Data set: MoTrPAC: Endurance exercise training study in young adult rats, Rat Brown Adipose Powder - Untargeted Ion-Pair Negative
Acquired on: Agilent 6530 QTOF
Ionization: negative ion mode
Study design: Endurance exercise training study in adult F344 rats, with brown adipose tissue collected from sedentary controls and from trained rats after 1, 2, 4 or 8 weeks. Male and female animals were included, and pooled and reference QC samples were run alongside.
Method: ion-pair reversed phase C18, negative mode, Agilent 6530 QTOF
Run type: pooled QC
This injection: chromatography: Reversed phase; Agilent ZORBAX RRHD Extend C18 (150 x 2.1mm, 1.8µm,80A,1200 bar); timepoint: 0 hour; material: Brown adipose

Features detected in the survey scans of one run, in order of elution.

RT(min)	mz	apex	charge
17.05	945.488	3.6e3	-
17.05	535.222	2.8e3	-
17.06	447.271	1.1e4	1
17.06	453.220	6.9e3	1
17.06	532.248	3.1e3	-
17.06	983.816	3.1e3	1
17.08	426.209	2.1e3	-
17.10	1011.858	4.0e3	1
17.11	847.525	8.0e3	-
17.13	615.536	6.2e3	1
17.13	593.551	4.6e3	1
17.13	573.314	2.6e3	1
17.15	572.313	4.2e3	-
17.15	836.550	3.4e3	-
17.15	564.346	2.2e3	-
17.16	977.912	7.8e3	1
17.16	668.404	4.9e3	1
17.16	476.262	2.9e3	-
17.16	619.568	2.9e3	-
17.16	641.552	2.5e3	-
17.16	832.566	2.3e3	-
17.18	605.407	3.5e3	-
17.18	491.191	2.5e3	-
17.20	837.559	2.4e3	-
17.21	848.524	4.0e3	-
17.21	383.317	2.1e3	-
17.25	788.547	3.1e3	-
17.26	409.312	8.8e3	1
17.26	945.488	6.2e3	-
17.26	1030.465	3.0e3	1
17.26	561.358	2.7e3	-
17.26	399.323	2.4e3	-
17.28	214.181	2.1e3	-
17.30	606.380	8.5e3	1
17.30	684.396	6.8e3	1
17.30	621.400	5.5e3	1
17.30	446.331	5.3e3	-
17.30	373.311	3.4e3	-
17.30	63.993	3.1e3	-
17.30	590.444	2.5e3	1
17.30	794.569	2.4e3	1
17.33	477.306	2.6e3	1
17.35	472.346	7.3e3	1
17.36	742.649	3.2e3	-
17.38	494.327	2.3e3	-
17.38	905.533	2.2e3	-
17.41	877.557	2.2e3	-
17.43	598.517	2.3e3	-
17.43	758.533	2.2e3	-
17.45	876.591	2.4e3	-
17.46	335.296	4.5e3	-
